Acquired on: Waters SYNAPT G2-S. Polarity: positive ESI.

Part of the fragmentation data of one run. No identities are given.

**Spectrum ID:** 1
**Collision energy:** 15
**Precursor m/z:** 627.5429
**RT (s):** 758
mass  RA [%]
81.0717  3
91.0564  5
105.0711  3
119.0878  3
131.0880  4
133.1012  3
203.1841  3
341.3098  49
342.3137  10
627.5422  100

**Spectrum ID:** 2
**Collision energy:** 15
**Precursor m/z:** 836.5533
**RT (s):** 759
mass  RA [%]
341.3100  4
651.5423  100
652.5460  46
653.5489  9
836.5435  2
836.5587  6

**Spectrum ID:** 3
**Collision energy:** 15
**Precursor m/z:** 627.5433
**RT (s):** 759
mass  RA [%]
91.0562  5
117.0721  4
119.0881  4
133.1041  4
145.1033  3
203.1804  4
269.2305  6
341.3096  46
342.3129  13
627.5442  100

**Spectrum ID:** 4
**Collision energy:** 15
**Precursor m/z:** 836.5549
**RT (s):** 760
mass  RA [%]
341.3087  4
398.2728  2
651.5423  100
652.5450  50
653.5512  9
836.5429  3
836.5581  7

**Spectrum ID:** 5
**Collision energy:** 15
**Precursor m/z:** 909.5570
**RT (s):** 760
mass  RA [%]
265.0120  4
283.0229  66
284.0276  3
341.3068  10
627.5430  7
628.5406  4
649.5226  26
650.5286  14
651.5370  13
909.5572  100

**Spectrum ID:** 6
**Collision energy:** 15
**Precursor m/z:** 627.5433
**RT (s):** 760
mass  RA [%]
91.0561  4
105.0725  3
109.1031  3
119.0876  4
131.0880  4
203.1822  3
269.2307  3
341.3092  46
342.3130  11
627.5424  100

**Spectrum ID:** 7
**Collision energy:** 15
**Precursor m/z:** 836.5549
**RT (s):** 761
mass  RA [%]
341.3089  7
651.5437  100
652.5456  53
653.5499  12
836.5552  9

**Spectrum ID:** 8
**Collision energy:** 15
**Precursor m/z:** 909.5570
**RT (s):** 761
mass  RA [%]
203.0545  3
283.0230  78
341.3044  7
341.3186  3
627.5424  12
649.5257  26
650.5312  10
651.5422  9
651.5524  3
909.5558  100

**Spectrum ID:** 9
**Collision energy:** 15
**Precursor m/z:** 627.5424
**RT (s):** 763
mass  RA [%]
91.0559  5
95.0871  3
119.0879  4
131.0876  3
203.1821  4
269.2306  3
341.3095  52
342.3129  13
395.3178  3
627.5415  100

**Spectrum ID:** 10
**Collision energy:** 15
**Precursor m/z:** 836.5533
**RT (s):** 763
mass  RA [%]
341.3108  5
651.5438  100
652.5458  43
653.5505  11
836.5538  9

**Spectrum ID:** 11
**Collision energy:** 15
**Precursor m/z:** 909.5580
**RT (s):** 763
mass  RA [%]
283.0227  46
341.3074  6
627.5404  8
628.5419  4
628.5544  5
649.5175  8
649.5325  12
650.5280  10
651.5369  8
909.5598  100

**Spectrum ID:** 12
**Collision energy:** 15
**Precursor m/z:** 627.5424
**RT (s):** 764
mass  RA [%]
81.0710  3
91.0555  4
95.0875  4
105.0721  4
119.0879  3
203.1831  2
341.3096  45
342.3130  10
395.3212  3
627.5422  100

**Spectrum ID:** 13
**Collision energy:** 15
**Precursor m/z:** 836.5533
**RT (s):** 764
mass  RA [%]
341.3125  3
651.5426  100
652.5464  40
653.5481  10
836.5558  9

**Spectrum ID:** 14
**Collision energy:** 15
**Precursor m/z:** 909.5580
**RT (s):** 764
mass  RA [%]
265.0141  5
283.0229  80
284.0246  6
341.3076  7
627.5430  6
649.5237  30
650.5243  12
651.5322  7
652.5389  3
909.5574  100

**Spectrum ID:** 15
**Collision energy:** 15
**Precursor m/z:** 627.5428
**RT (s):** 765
mass  RA [%]
91.0563  4
95.0875  3
119.0873  3
131.0876  2
145.1024  3
203.1824  3
341.3102  45
342.3138  11
395.3205  3
627.5417  100

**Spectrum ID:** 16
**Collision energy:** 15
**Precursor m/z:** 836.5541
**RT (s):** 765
mass  RA [%]
131.0879  2
341.3078  4
651.5427  100
652.5464  55
653.5512  12
836.5524  11

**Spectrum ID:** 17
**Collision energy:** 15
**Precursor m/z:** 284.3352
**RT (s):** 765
mass  RA [%]
87.9423  1
156.0884  2
164.0503  1
181.0906  3
185.1709  1
186.7999  1
199.1780  2
240.8201  1
268.2625  1
284.3350  100

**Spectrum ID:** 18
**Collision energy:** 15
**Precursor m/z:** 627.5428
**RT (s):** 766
mass  RA [%]
91.0564  6
95.0874  4
105.0715  3
119.0876  4
131.0877  3
203.1815  4
341.3095  44
342.3139  10
395.3212  2
627.5419  100

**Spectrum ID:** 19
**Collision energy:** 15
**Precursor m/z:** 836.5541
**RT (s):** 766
mass  RA [%]
341.3087  6
651.5421  100
652.5452  47
653.5500  10
836.5526  8

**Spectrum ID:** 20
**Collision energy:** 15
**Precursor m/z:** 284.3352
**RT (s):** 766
mass  RA [%]
60.0812  2
107.0876  3
130.1235  1
154.0665  2
155.0871  1
157.1068  2
199.0917  1
206.9388  1
226.2390  2
284.3352  100

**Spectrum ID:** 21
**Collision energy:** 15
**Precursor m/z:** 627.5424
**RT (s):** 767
mass  RA [%]
91.0557  4
105.0717  3
117.0722  3
119.0871  5
133.1032  2
203.1820  3
341.3091  46
342.3120  11
395.3175  2
627.5414  100

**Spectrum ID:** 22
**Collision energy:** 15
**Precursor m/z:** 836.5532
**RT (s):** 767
mass  RA [%]
341.3099  5
385.2791  2
398.2765  2
651.5421  100
652.5455  53
653.5508  11
836.5527  9

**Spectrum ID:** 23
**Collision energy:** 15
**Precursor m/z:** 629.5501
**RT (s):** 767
mass  RA [%]
91.0565  15
119.0870  7
131.0859  7
133.1044  6
270.2347  6
341.3108  34
342.3135  58
343.3161  18
395.3170  6
629.5491  100

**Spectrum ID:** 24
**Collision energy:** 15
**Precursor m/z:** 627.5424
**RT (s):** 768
mass  RA [%]
91.0563  4
105.0717  3
119.0876  4
133.1028  3
203.1815  3
269.2291  3
341.3094  44
342.3135  10
395.3205  3
627.5427  100

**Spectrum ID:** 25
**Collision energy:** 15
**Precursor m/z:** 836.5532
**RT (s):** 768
mass  RA [%]
341.3103  6
651.5433  100
652.5460  48
653.5509  12
836.5518  8

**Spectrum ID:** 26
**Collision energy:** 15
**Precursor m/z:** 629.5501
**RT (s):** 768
mass  RA [%]
81.0726  5
95.0871  5
105.0710  5
131.0898  7
204.1852  5
341.3054  24
341.3141  14
342.3134  49
343.3161  13
629.5516  100

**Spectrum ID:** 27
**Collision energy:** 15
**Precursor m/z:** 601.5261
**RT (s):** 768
mass  RA [%]
79.0543  4
95.0862  4
109.1041  4
123.1205  6
135.1198  5
161.1337  4
163.1516  6
264.2718  4
313.2811  6
601.5261  100

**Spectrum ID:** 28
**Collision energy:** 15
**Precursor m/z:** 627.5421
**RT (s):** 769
mass  RA [%]
91.0559  5
105.0712  5
119.0879  3
131.0883  2
133.1031  2
203.1820  4
341.3093  51
342.3134  12
395.3206  2
627.5428  100

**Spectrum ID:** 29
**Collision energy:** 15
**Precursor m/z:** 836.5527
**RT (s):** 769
mass  RA [%]
341.3137  2
651.5422  100
652.5465  43
653.5391  4
653.5499  9
654.5551  2
836.5468  6
836.5646  3

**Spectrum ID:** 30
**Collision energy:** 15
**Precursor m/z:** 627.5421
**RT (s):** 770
mass  RA [%]
91.0560  3
95.0861  3
105.0715  3
119.0873  4
133.1033  2
203.1818  4
341.3092  46
342.3127  11
395.3186  2
627.5426  100

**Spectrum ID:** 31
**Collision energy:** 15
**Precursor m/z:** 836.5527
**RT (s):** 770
mass  RA [%]
341.3108  5
651.5423  100
652.5453  50
653.5510  12
654.5509  2
836.5551  10

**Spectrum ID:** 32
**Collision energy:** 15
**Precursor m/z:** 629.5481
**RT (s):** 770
mass  RA [%]
91.0559  10
95.0878  7
105.0726  4
109.1031  5
119.0862  6
203.1826  7
341.3102  33
342.3128  51
343.3152  12
629.5510  100

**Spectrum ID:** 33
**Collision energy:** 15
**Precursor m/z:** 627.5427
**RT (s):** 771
mass  RA [%]
91.0559  3
95.0876  3
105.0714  3
119.0879  2
133.1034  2
203.1827  3
341.3096  48
342.3132  12
395.3219  3
627.5433  100

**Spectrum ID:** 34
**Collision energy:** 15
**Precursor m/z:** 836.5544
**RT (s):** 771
mass  RA [%]
341.3098  5
651.5424  100
652.5463  55
653.5510  18
836.5517  10

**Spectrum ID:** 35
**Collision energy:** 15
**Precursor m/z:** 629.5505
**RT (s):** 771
mass  RA [%]
91.0559  8
95.0864  9
105.0723  8
119.0881  7
133.1032  4
203.1802  4
341.3093  37
342.3123  70
343.3167  11
629.5488  100

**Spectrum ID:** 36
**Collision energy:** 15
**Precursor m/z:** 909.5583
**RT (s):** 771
mass  RA [%]
265.0120  3
283.0228  70
284.0237  5
341.3100  4
443.2646  2
627.5400  9
649.5234  25
650.5281  12
651.5321  6
909.5581  100

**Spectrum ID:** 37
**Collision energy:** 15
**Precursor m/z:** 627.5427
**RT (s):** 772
mass  RA [%]
81.0710  2
91.0561  4
105.0718  3
119.0871  3
133.1030  2
203.1819  3
269.2303  2
341.3097  44
342.3134  11
627.5425  100

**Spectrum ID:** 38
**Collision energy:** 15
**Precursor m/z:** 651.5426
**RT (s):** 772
mass  RA [%]
91.0537  1
91.0572  1
109.1033  1
117.0714  3
131.0873  3
145.1028  4
155.0863  1
185.1345  2
341.3096  4
651.5437  100

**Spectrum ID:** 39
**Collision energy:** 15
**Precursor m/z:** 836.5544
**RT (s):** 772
mass  RA [%]
341.3084  3
651.5432  100
652.5464  48
653.5488  10
836.5527  8

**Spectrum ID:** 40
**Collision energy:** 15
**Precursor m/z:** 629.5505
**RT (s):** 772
mass  RA [%]
91.0567  9
105.0716  6
119.0882  8
132.0905  5
157.1042  5
203.1821  7
341.3098  50
342.3127  49
343.3156  10
629.5492  100

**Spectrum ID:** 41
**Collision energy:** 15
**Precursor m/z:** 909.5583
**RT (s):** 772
mass  RA [%]
283.0225  62
284.0247  4
341.3071  6
443.2544  2
627.5406  6
628.5439  4
649.5261  20
650.5295  10
651.5337  5
909.5566  100

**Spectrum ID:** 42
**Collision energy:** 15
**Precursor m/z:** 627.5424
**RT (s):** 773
mass  RA [%]
91.0556  4
95.0867  3
105.0717  4
119.0868  3
133.1034  3
203.1822  4
341.3093  45
342.3131  11
395.3210  3
627.5421  100

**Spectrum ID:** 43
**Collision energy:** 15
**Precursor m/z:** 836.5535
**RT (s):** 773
mass  RA [%]
341.3100  6
651.5425  100
652.5468  44
653.5494  11
654.5539  2
836.5524  9

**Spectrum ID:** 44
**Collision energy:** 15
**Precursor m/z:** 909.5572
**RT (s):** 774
mass  RA [%]
283.0232  70
284.0258  6
341.3126  9
627.5322  3
627.5444  11
628.5477  3
649.5248  31
650.5294  14
651.5369  7
909.5588  100

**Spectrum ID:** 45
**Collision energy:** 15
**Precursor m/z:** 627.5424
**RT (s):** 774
mass  RA [%]
91.0556  4
95.0870  2
105.0717  2
119.0874  4
131.0878  3
203.1824  3
341.3096  44
342.3132  11
395.3209  3
627.5427  100

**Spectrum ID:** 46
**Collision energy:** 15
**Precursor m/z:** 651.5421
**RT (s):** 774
mass  RA [%]
91.0566  2
117.0720  5
119.0878  2
129.0720  3
131.0873  2
133.1035  2
143.0869  2
145.1026  2
341.3097  3
651.5430  100

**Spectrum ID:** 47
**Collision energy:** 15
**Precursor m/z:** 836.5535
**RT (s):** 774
mass  RA [%]
341.3089  4
651.5424  100
652.5457  45
653.5482  12
836.5517  9

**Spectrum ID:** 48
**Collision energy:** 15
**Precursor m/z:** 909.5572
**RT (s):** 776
mass  RA [%]
203.0576  3
283.0226  68
284.0252  3
341.3076  10
627.5342  4
627.5499  4
649.5220  26
650.5279  12
651.5392  7
909.5574  100

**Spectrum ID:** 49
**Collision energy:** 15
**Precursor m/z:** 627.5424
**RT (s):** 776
mass  RA [%]
91.0556  4
95.0867  2
105.0719  3
119.0874  4
203.1825  3
269.2299  3
341.3091  44
342.3134  11
395.3199  3
627.5420  100

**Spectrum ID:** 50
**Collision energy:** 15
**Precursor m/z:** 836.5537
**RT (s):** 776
mass  RA [%]
341.3080  5
398.2743  2
651.5429  100
652.5456  48
653.5502  11
654.5599  2
836.5533  10

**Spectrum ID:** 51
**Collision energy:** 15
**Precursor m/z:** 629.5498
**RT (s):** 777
mass  RA [%]
91.0566  5
92.0595  4
121.1027  5
129.0726  4
131.0854  4
203.1838  5
341.3092  35
342.3124  42
343.3134  10
629.5495  100

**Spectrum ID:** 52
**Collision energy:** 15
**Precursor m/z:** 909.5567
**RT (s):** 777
mass  RA [%]
203.0573  3
283.0229  62
284.0277  4
341.3102  6
627.5441  4
628.5536  4
649.5275  22
650.5285  10
651.5394  6
909.5584  100

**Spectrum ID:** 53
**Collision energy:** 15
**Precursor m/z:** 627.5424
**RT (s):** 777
mass  RA [%]
91.0558  3
95.0872  3
105.0720  3
119.0877  3
131.0875  2
203.1832  2
269.2303  2
341.3097  43
342.3126  10
627.5429  100

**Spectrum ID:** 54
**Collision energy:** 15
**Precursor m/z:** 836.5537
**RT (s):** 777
mass  RA [%]
341.3096  4
651.5425  100
652.5452  47
653.5507  10
836.5508  7

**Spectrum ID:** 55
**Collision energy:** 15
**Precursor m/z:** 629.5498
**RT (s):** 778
mass  RA [%]
91.0565  5
93.0722  4
95.0873  3
133.1031  10
269.2303  4
270.2351  6
341.3083  36
342.3131  53
343.3160  12
629.5497  100

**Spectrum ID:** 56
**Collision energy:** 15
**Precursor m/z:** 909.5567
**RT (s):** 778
mass  RA [%]
203.0549  3
265.0114  4
283.0227  75
284.0280  3
341.3081  6
627.5380  5
649.5245  24
650.5289  12
651.5424  4
909.5580  100

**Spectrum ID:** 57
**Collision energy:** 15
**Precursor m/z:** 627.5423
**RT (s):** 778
mass  RA [%]
91.0561  5
95.0878  3
105.0717  4
119.0876  3
203.1824  3
269.2314  3
341.3099  48
342.3130  10
395.3203  3
627.5430  100

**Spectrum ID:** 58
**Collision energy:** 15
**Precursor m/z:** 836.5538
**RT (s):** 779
mass  RA [%]
341.3105  5
651.5427  100
652.5450  45
653.5496  11
836.5519  7

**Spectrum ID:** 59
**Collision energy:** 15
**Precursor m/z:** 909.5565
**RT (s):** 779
mass  RA [%]
203.0563  3
265.0129  3
283.0222  64
284.0277  3
341.3110  8
627.5407  7
649.5247  23
650.5266  10
651.5369  5
909.5575  100

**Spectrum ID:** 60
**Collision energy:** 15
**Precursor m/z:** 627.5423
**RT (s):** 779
mass  RA [%]
81.0715  2
91.0560  4
95.0873  3
105.0722  3
119.0872  3
133.1036  3
203.1826  4
341.3098  46
342.3125  11
627.5427  100
